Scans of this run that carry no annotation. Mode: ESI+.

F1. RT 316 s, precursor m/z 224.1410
Product m/z	RA [%]
182.961	3
175.148	2
166.062	10
165.055	100
142.976	4
122.069	2
121.066	24
119.049	3
101.951	27
97.969	7
94.074	5
93.071	33
79.054	7
58.065	3

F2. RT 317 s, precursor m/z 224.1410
Product m/z	RA [%]
175.148	3
166.057	11
165.055	100
142.979	3
138.972	4
137.966	3
121.065	27
119.051	8
101.950	23
97.968	9
95.085	5
94.074	3
93.070	30
79.055	8

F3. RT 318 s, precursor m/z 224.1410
Product m/z	RA [%]
175.149	4
166.058	12
165.055	100
142.977	5
141.957	3
122.070	4
121.065	26
119.051	4
101.950	23
97.968	3
95.083	4
93.070	29
91.055	5
79.053	8

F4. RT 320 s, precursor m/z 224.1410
Product m/z	RA [%]
193.157	4
166.058	9
165.055	100
142.976	4
137.969	5
121.065	38
119.051	4
109.102	5
101.951	25
97.970	4
93.070	33
91.056	4
79.053	7
60.081	5

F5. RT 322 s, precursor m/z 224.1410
Product m/z	RA [%]
207.030	5
175.146	5
166.060	13
165.055	100
142.979	4
137.962	7
121.066	27
109.103	4
101.950	25
97.969	4
95.085	6
93.071	34
79.054	6
60.081	5

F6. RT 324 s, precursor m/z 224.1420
Product m/z	RA [%]
209.029	6
208.034	6
207.032	25
166.059	7
165.055	100
142.976	6
121.065	23
101.950	23
97.969	5
95.085	3
94.072	3
93.071	35
79.054	9
58.067	4

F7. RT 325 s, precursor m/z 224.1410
Product m/z	RA [%]
208.033	3
207.030	5
167.004	4
166.060	6
165.055	100
142.978	3
138.972	3
121.066	27
119.047	5
101.951	17
93.070	24
91.056	3
79.055	8
58.065	3

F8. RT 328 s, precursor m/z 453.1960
Product m/z	RA [%]
410.153	18
409.150	77
365.123	15
347.113	4
282.105	3
281.102	20
238.079	8
237.076	53
194.053	5
193.050	40
156.074	9
155.071	100
149.024	5
111.044	4

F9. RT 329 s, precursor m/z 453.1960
Product m/z	RA [%]
411.156	3
410.152	20
409.149	80
365.123	14
347.112	4
281.102	22
238.079	8
237.076	48
194.053	4
193.050	43
156.074	8
155.071	100
149.022	4
111.045	5

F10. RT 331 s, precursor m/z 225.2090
Product m/z	RA [%]
165.055	9
143.119	32
121.064	2
101.950	5
101.117	7
100.113	100
93.070	3
83.086	12
61.039	4

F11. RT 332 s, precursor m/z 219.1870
Product m/z	RA [%]
207.030	3
204.146	13
203.145	100
187.111	5
178.123	15
163.038	8
161.095	4
136.932	40
135.050	4
121.099	5
119.085	4
119.051	11
118.920	5
58.065	4

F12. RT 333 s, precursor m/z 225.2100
Product m/z	RA [%]
165.055	5
144.121	3
143.119	33
101.116	6
100.113	100
83.086	11
61.040	3

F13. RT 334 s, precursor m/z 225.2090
Product m/z	RA [%]
166.059	2
165.055	30
143.118	34
121.067	11
101.950	10
101.116	8
100.113	100
93.070	10
83.086	12
79.055	3
61.039	3

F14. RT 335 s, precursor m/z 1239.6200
Product m/z	RA [%]
805.756	5
626.157	33
625.155	100
523.386	6
438.333	8
437.344	7
419.326	4
321.079	6
163.063	5
119.092	5

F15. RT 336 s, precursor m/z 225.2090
Product m/z	RA [%]
166.059	19
165.055	94
143.118	26
122.068	6
121.066	34
119.050	4
101.951	25
101.116	10
100.113	100
94.071	5
93.071	27
91.057	3
83.085	14
79.055	8

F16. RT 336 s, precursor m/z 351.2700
Product m/z	RA [%]
260.205	11
259.204	100
241.195	29
175.148	9
161.130	12
159.117	15
149.134	10
147.118	18
145.101	9
135.116	13
133.103	10
121.101	12
119.082	17
93.070	8

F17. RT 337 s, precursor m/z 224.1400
Product m/z	RA [%]
166.058	13
165.055	100
143.118	14
122.069	4
121.066	32
119.050	5
101.951	26
100.113	37
93.070	35
91.056	4
83.086	8
79.055	12
60.082	5
58.066	4

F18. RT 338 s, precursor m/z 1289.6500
Product m/z	RA [%]
659.152	23
579.407	36
519.403	31
507.387	100
489.378	23
419.330	40
339.095	78
339.080	38
321.082	27
309.085	22
295.098	22
163.061	93
131.050	25
127.041	28

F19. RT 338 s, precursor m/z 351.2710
Product m/z	RA [%]
260.208	23
259.205	100
242.197	9
241.195	34
231.210	10
175.149	11
161.132	18
159.118	8
149.133	12
147.117	24
135.118	15
133.102	14
121.101	15
119.087	7

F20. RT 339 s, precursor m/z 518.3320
Product m/z	RA [%]
512.199	8
500.312	28
480.153	32
479.153	89
420.337	13
419.343	14
401.314	13
398.114	11
245.141	8
211.142	11
185.079	8
184.074	100
104.108	70
83.052	12

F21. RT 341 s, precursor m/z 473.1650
Product m/z	RA [%]
431.122	5
430.121	27
429.119	100
386.095	9
385.092	44
342.069	3
341.065	19
193.050	6
149.024	9

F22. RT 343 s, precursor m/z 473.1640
Product m/z	RA [%]
438.218	3
430.122	24
429.117	100
427.352	4
386.093	7
385.090	44
351.127	4
342.062	5
341.067	21
219.067	5
193.047	7
184.079	3
175.041	5
149.023	10

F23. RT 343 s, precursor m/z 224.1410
Product m/z	RA [%]
182.960	3
166.059	9
165.055	100
143.119	5
142.976	3
137.966	5
122.068	4
121.066	36
119.049	4
101.952	22
100.113	17
93.071	39
79.054	5
58.065	4

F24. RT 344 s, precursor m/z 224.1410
Product m/z	RA [%]
166.060	10
165.056	100
143.118	5
142.977	4
121.066	33
119.051	6
101.950	23
100.113	13
99.970	4
93.070	28
91.049	5
79.054	10
77.039	3
60.081	3

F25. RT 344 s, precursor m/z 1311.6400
Product m/z	RA [%]
680.411	8
679.428	12
657.164	13
656.172	25
655.171	100
529.371	10
511.358	13
419.331	11
407.332	7
339.087	15
335.092	13
321.083	8
163.060	19
141.022	7

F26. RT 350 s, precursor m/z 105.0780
Product m/z	RA [%]
103.055	66
92.057	11
79.055	100
78.044	19
77.037	74
66.033	17
65.023	15

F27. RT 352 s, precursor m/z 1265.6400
Product m/z	RA [%]
673.395	29
515.373	49
498.365	34
497.362	100
479.352	43
455.352	26
438.344	28
437.342	89
425.341	32
419.330	59
407.332	47
339.092	77
309.081	32
163.060	43

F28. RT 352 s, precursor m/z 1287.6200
Product m/z	RA [%]
686.404	7
685.412	22
627.177	8
626.161	27
625.159	100
537.405	4
437.338	6
419.334	5

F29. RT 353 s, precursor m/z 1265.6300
Product m/z	RA [%]
585.389	45
515.373	41
497.358	58
467.350	39
455.349	35
437.343	100
425.335	45
419.333	83
407.332	50
339.092	89
321.082	34
309.081	30
295.104	35
163.060	56

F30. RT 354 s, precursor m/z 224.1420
Product m/z	RA [%]
182.959	4
166.058	13
165.055	100
142.974	3
121.066	33
119.051	7
101.951	20
100.113	9
94.069	4
93.071	31
91.055	3
79.054	6

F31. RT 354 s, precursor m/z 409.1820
Product m/z	RA [%]
369.272	77
349.191	95
290.058	100

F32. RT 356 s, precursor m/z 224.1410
Product m/z	RA [%]
182.956	3
166.058	8
165.055	100
143.118	3
142.976	4
137.962	2
122.068	4
121.066	25
119.049	4
101.950	16
100.112	9
93.070	27
79.055	9
58.066	4

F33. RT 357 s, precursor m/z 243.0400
Product m/z	RA [%]
197.969	12
195.059	44
180.066	12
179.064	89
178.057	13
164.041	36
162.080	59
154.984	23
153.979	78
149.030	20
136.022	15
133.053	16
76.021	12
72.045	100

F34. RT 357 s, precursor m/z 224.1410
Product m/z	RA [%]
182.962	5
166.057	10
165.055	100
143.118	3
121.066	29
119.049	7
101.950	18
100.113	8
97.968	3
94.072	4
93.070	39
91.056	3
79.056	8
60.080	3

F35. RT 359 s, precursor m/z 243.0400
Product m/z	RA [%]
195.058	35
179.063	89
164.044	33
162.081	70
161.086	17
153.979	83
149.034	19
136.022	22
133.053	34
131.947	17
124.088	30
114.958	18
101.953	12
72.045	100

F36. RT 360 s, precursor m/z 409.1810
Product m/z	RA [%]
367.181	90
341.155	100
320.195	57
288.045	71
255.214	63
247.106	76
235.000	64
218.161	76
187.151	87
138.131	69
133.103	61
95.087	76
95.079	92
81.065	83

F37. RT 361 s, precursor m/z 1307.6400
Product m/z	RA [%]
731.418	44
556.386	47
555.383	100
537.374	57
479.353	29
467.352	37
449.341	27
437.344	33
419.331	59
407.332	42
339.094	63
295.102	27
163.060	43
131.050	59

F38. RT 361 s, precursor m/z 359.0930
Product m/z	RA [%]
355.826	11
344.053	96
329.058	13
328.056	100
326.026	13
325.306	12
319.234	13
318.168	13
317.166	17
131.087	29
125.098	17
109.098	15
105.068	13
85.102	10

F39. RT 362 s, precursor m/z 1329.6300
Product m/z	RA [%]
728.436	9
728.412	25
727.420	68
626.162	23
625.159	100
555.385	9
437.343	8
419.333	9
131.048	10

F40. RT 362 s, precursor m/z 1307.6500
Product m/z	RA [%]
732.418	26
731.415	51
627.406	26
556.388	42
555.383	100
538.375	22
537.374	46
419.329	49
407.329	21
401.323	23
339.092	50
295.102	26
163.061	40
131.049	34

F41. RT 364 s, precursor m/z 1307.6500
Product m/z	RA [%]
732.419	30
731.415	59
627.403	21
556.388	46
555.384	100
538.377	22
537.372	58
437.341	23
419.332	54
401.320	23
339.092	50
295.103	23
163.060	33
131.049	41

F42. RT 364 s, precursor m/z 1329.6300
Product m/z	RA [%]
729.419	12
728.423	30
727.416	80
626.162	27
625.159	100

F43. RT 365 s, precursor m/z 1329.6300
Product m/z	RA [%]
729.418	11
728.418	36
727.415	75
626.159	19
625.157	100
339.091	7
66.099	7

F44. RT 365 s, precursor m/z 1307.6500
Product m/z	RA [%]
627.400	26
585.391	24
556.389	32
555.389	100
537.372	64
479.350	23
437.344	36
419.330	51
339.093	78
321.078	29
309.081	24
307.083	24
163.056	24
131.045	23

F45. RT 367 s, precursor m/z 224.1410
Product m/z	RA [%]
166.058	9
165.055	100
142.976	5
122.067	3
121.065	29
119.049	3
101.950	18
100.112	5
99.971	4
94.074	3
93.070	31
91.054	3
79.054	7
58.065	3

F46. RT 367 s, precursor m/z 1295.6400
Product m/z	RA [%]
1230.584	6
693.451	6
693.425	15
627.153	7
626.164	26
625.162	100
575.372	7
453.343	7
437.337	10
435.325	9
417.309	7
391.350	6
339.097	11
303.054	6

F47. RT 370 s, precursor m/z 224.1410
Product m/z	RA [%]
166.058	9
165.055	100
142.979	6
141.936	3
122.068	4
121.065	35
119.049	5
101.950	31
100.113	5
93.070	36
91.055	4
79.055	11
60.084	6
58.067	3

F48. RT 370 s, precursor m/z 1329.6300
Product m/z	RA [%]
1315.558	13
1287.538	12
1198.587	28
992.952	12
891.451	12
791.780	25
728.421	33
727.451	15
727.411	100
626.174	25
625.211	16
625.175	35
625.150	50
625.125	21

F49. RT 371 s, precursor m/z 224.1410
Product m/z	RA [%]
166.059	9
165.055	100
142.983	3
138.972	2
137.963	2
121.064	25
119.050	5
101.950	23
100.113	9
93.071	37
91.053	4
79.054	6
60.083	3
58.065	4

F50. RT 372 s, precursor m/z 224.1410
Product m/z	RA [%]
182.960	5
166.055	8
165.055	100
143.116	3
138.971	3
137.965	3
121.065	29
119.049	6
101.950	26
100.114	6
93.070	22
91.056	4
79.055	6
58.067	8

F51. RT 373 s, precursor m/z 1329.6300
Product m/z	RA [%]
729.421	12
728.441	22
728.392	24
727.414	73
626.157	14
625.158	100
435.311	6
309.086	6

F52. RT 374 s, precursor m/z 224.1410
Product m/z	RA [%]
166.057	7
165.054	100
137.964	3
121.064	30
119.048	6
101.950	21
100.113	3
99.970	4
94.070	3
93.070	30
91.055	5
79.054	7
60.082	3
58.067	3

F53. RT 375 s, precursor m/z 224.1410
Product m/z	RA [%]
166.059	16
165.055	100
142.979	3
138.972	2
121.065	33
119.050	5
101.950	19
100.113	5
94.073	2
93.070	30
91.055	4
79.055	11
58.065	4

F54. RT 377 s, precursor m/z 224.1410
Product m/z	RA [%]
182.961	2
166.058	15
165.055	100
142.975	3
137.964	2
122.068	2
121.065	30
119.051	5
101.951	21
100.113	4
94.073	4
93.071	35
79.055	9
58.064	4

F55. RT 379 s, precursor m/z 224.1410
Product m/z	RA [%]
182.964	3
166.058	14
165.055	100
142.977	4
137.963	3
122.069	4
121.066	31
119.050	5
101.950	17
100.114	6
93.071	41
91.055	4
79.054	11
58.064	5

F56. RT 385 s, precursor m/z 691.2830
Product m/z	RA [%]
283.153	100
184.075	40

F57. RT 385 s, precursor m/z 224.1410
Product m/z	RA [%]
166.059	11
165.055	100
143.120	3
137.965	3
122.071	4
121.066	29
119.051	3
101.951	18
100.119	3
100.109	7
94.074	4
93.070	29
79.055	8
58.067	4

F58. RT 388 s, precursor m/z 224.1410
Product m/z	RA [%]
182.962	3
166.059	15
165.056	100
142.979	4
137.965	3
121.065	25
119.051	2
101.950	25
100.111	6
94.075	3
93.070	29
91.054	6
79.054	9
60.080	3

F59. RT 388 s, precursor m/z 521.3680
Product m/z	RA [%]
503.339	29
334.242	25
333.246	44
260.212	23
259.204	100
246.140	19
245.137	99
242.196	14
241.195	35
227.126	34
184.073	38
171.102	56
147.114	13
125.093	20

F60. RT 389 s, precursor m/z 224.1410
Product m/z	RA [%]
167.060	3
166.057	9
165.055	100
121.066	34
120.054	2
119.048	4
101.950	16
100.111	5
99.970	4
94.075	4
93.070	32
79.054	12
60.081	2
58.066	2

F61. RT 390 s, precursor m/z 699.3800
Product m/z	RA [%]
659.135	100

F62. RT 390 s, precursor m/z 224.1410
Product m/z	RA [%]
182.960	2
166.059	9
165.055	100
137.965	2
122.068	3
121.065	24
119.049	2
101.950	15
100.111	6
93.071	36
91.055	3
79.055	8
58.064	2

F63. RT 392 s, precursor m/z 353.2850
Product m/z	RA [%]
335.258	10
262.224	19
261.221	100
243.211	23
187.148	9
173.134	10
163.149	10
159.116	9
149.133	13
135.117	12
121.102	11
109.101	9
95.086	11
81.070	9

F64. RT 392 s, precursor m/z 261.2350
Product m/z	RA [%]
243.207	100
187.147	25
163.147	36
161.135	39
149.132	77
136.933	85
135.116	79
121.102	32
119.049	69
107.086	36
105.072	32
95.085	32
93.069	58
79.055	41

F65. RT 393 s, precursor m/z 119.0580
Product m/z	RA [%]
110.073	2
109.076	3
93.068	2
92.060	4
91.055	100
77.038	19
70.011	4
65.039	9
60.075	3
59.072	8
58.064	5

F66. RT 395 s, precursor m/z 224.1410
Product m/z	RA [%]
166.069	3
166.058	7
165.055	100
143.121	3
142.974	6
138.969	3
137.962	3
121.066	24
101.950	20
100.112	5
93.069	35
79.055	7
60.079	3
58.065	4

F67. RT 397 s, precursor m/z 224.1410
Product m/z	RA [%]
182.960	3
166.058	6
165.055	100
137.968	3
122.068	3
121.065	35
119.049	4
101.951	25
100.114	6
99.968	3
94.076	3
93.071	36
91.054	4
79.056	6

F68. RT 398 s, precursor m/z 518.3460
Product m/z	RA [%]
501.317	7
500.313	25
335.256	3
258.108	3
185.078	6
184.074	100
105.110	4
104.107	58
86.097	2

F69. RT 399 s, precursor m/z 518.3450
Product m/z	RA [%]
501.319	9
500.314	19
336.263	2
335.255	4
258.109	3
185.079	4
184.074	100
105.109	4
104.108	57

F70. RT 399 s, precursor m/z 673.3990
Product m/z	RA [%]
360.211	6
359.204	37
284.153	14
283.151	100
253.139	3
208.095	3
207.099	32
184.077	3
177.090	2

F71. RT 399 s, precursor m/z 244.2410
Product m/z	RA [%]
227.200	100
227.141	7
226.215	29
206.195	13
202.939	7
168.070	8
162.946	8
148.089	8
124.085	26
116.948	16
109.103	14
95.088	29
85.100	18
62.060	87

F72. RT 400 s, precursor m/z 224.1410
Product m/z	RA [%]
182.960	2
166.057	11
165.055	100
137.964	2
121.066	32
119.051	5
101.950	18
100.111	2
99.972	3
97.956	3
94.073	2
93.070	34
79.055	6
58.066	2

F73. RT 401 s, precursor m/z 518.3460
Product m/z	RA [%]
510.255	4
501.324	4
500.313	22
388.096	3
383.157	3
364.122	4
335.258	28
287.141	3
275.200	5
185.076	3
184.074	100
173.024	4
159.115	3
104.108	36

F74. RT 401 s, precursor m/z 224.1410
Product m/z	RA [%]
166.057	8
165.055	100
142.976	5
141.937	3
137.965	3
121.065	30
119.050	3
103.054	2
101.950	22
100.114	3
93.070	32
91.057	2
79.054	7
60.081	2

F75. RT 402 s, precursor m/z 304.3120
Product m/z	RA [%]
273.187	6
245.170	8
214.258	6
213.242	7
213.231	4
212.238	100
188.141	8
185.118	4
181.054	9
139.040	17
92.060	6
91.054	50
58.065	5

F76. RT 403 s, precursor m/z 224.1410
Product m/z	RA [%]
182.962	3
166.060	10
165.055	100
143.958	2
122.068	2
121.065	35
119.048	6
101.951	27
100.114	4
94.074	3
93.071	33
91.055	3
79.055	11
58.065	4

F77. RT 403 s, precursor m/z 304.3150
Product m/z	RA [%]
213.241	9
212.237	100
184.892	5
181.054	6
139.044	6
139.034	7
91.054	47

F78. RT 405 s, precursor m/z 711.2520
Product m/z	RA [%]
659.133	100

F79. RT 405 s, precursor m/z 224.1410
Product m/z	RA [%]
166.058	8
165.055	100
142.977	3
142.941	2
121.066	25
119.049	2
101.951	22
100.112	7
99.969	3
93.070	31
91.055	3
79.056	10
60.081	3
58.066	6

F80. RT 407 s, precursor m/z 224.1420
Product m/z	RA [%]
182.967	2
167.060	2
166.056	7
165.054	100
122.069	3
121.065	34
119.050	6
101.950	18
100.112	6
94.072	3
93.070	34
79.056	9
60.081	2
58.065	3

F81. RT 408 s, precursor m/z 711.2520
Product m/z	RA [%]
679.266	10
659.133	45
625.162	29
613.369	15
537.336	13
530.245	31
521.240	11
380.182	12
379.157	42
359.216	32
133.083	10
131.049	100
121.102	10
89.058	12

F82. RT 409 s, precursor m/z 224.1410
Product m/z	RA [%]
182.960	2
166.060	11
165.054	100
137.964	3
122.069	3
121.065	30
119.055	4
119.044	4
101.950	18
100.113	3
99.969	4
93.070	32
79.055	10
58.065	4

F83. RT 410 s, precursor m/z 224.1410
Product m/z	RA [%]
166.060	7
165.055	100
142.977	4
137.968	2
122.071	5
121.065	27
119.048	7
101.950	20
100.114	2
93.070	36
91.054	4
79.053	7
58.066	3

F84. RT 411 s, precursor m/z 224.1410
Product m/z	RA [%]
166.059	9
165.055	100
121.065	28
119.051	3
101.950	21
100.110	3
93.070	33
79.054	7
60.081	3

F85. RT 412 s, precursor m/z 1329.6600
Product m/z	RA [%]
1327.593	30
1287.013	29
1231.505	25
966.231	24
744.332	26
626.168	33
625.157	100
625.134	30
612.840	45
490.371	42
407.337	25
339.087	29
323.093	25
307.077	46

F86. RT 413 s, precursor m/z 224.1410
Product m/z	RA [%]
182.964	3
166.058	11
165.055	100
137.967	2
122.069	3
121.065	33
119.051	6
101.951	18
100.111	4
94.068	3
93.071	27
91.053	5
79.055	5
60.081	3

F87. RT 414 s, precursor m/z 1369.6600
Product m/z	RA [%]
769.451	14
768.493	9
768.452	39
767.444	62
626.159	26
625.159	100

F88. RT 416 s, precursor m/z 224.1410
Product m/z	RA [%]
207.036	4
166.059	12
165.055	100
142.976	3
137.965	3
122.068	3
121.065	28
119.050	6
101.950	19
100.114	5
93.070	32
79.055	8
60.079	3
58.067	3

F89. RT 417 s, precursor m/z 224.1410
Product m/z	RA [%]
208.033	4
207.032	8
166.058	13
165.055	100
137.965	4
122.068	5
121.065	27
119.049	6
101.951	20
99.970	3
94.074	5
93.072	38
79.055	5
60.082	4

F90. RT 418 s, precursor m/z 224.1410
Product m/z	RA [%]
166.057	10
165.055	100
138.967	3
137.966	2
121.065	26
119.049	6
101.950	23
100.113	4
99.969	6
94.074	3
93.070	28
91.054	6
79.054	11
60.082	5

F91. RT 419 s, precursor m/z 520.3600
Product m/z	RA [%]
513.299	2
502.319	2
383.191	4
383.169	4
382.161	2
366.228	3
358.285	3
337.272	15
335.257	2
335.242	2
321.127	2
317.107	2
185.077	7
184.074	100

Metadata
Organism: Camellia sinensis
Material: green tea
Study: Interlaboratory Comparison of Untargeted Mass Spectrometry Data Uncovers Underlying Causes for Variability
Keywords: natural products, green tea, comparison
MassIVE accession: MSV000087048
